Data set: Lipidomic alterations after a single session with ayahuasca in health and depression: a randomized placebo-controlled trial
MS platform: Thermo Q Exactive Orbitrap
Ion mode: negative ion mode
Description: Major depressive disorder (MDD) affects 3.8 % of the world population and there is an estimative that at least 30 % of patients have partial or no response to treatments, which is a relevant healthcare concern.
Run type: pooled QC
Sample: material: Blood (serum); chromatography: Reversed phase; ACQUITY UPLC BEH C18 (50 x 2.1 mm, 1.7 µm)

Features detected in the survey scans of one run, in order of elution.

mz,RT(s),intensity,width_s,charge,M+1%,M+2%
313.2748,699,1.8e5,9,-,-,-
1163.8955,700,3.7e5,16,-,-,-
408.1898,700,3.5e5,49,-,-,-
494.2241,700,2.8e5,3,-,-,-
478.2289,700,2.5e5,5,-,-,-
424.3876,700,2.1e5,4,-,-,-
151.0763,700,1.7e5,11,-,-,-
429.2128,701,4.2e5,78,-,-,-
302.9990,701,2.9e5,35,-,-,-
787.8268,701,2.6e5,6,-,-,-
410.1626,701,2.5e5,5,-,-,-
377.1820,701,2.4e5,6,-,-,-
335.1269,701,2.0e5,9,-,-,-
281.1392,701,2.0e5,6,-,-,-
351.2519,701,3.0e5,34,-,-,-
501.2707,701,2.8e5,15,-,-,-
413.2543,701,2.4e5,9,-,-,-
311.1269,701,2.1e5,8,-,-,-
435.2603,701,1.9e5,6,-,-,-
801.8429,702,3.5e5,8,-,-,-
187.0098,702,2.9e5,22,-,-,-
144.1110,702,2.5e5,17,-,-,-
669.2951,702,2.1e5,7,-,-,-
112.0767,703,2.5e5,11,-,-,-
195.1025,703,2.0e5,4,-,-,-
325.1649,703,1.8e5,4,-,-,-
473.2785,704,4.7e5,35,-,-,-
214.1894,704,3.1e5,14,-,-,-
1164.8955,704,2.6e5,13,-,-,-
267.2331,704,2.3e5,10,-,-,-
143.0349,704,2.3e5,16,-,-,-
395.3529,704,2.3e5,4,-,-,-
353.1732,704,2.1e5,17,-,-,-
357.1559,704,2.1e5,4,-,-,-
198.9754,704,2.0e5,10,-,-,-
383.2803,705,4.2e5,55,-,-,-
531.2820,705,3.1e5,101,-,-,-
392.1564,705,2.8e5,19,-,-,-
471.2596,705,2.6e5,37,-,-,-
313.2748,705,2.3e5,4,-,-,-
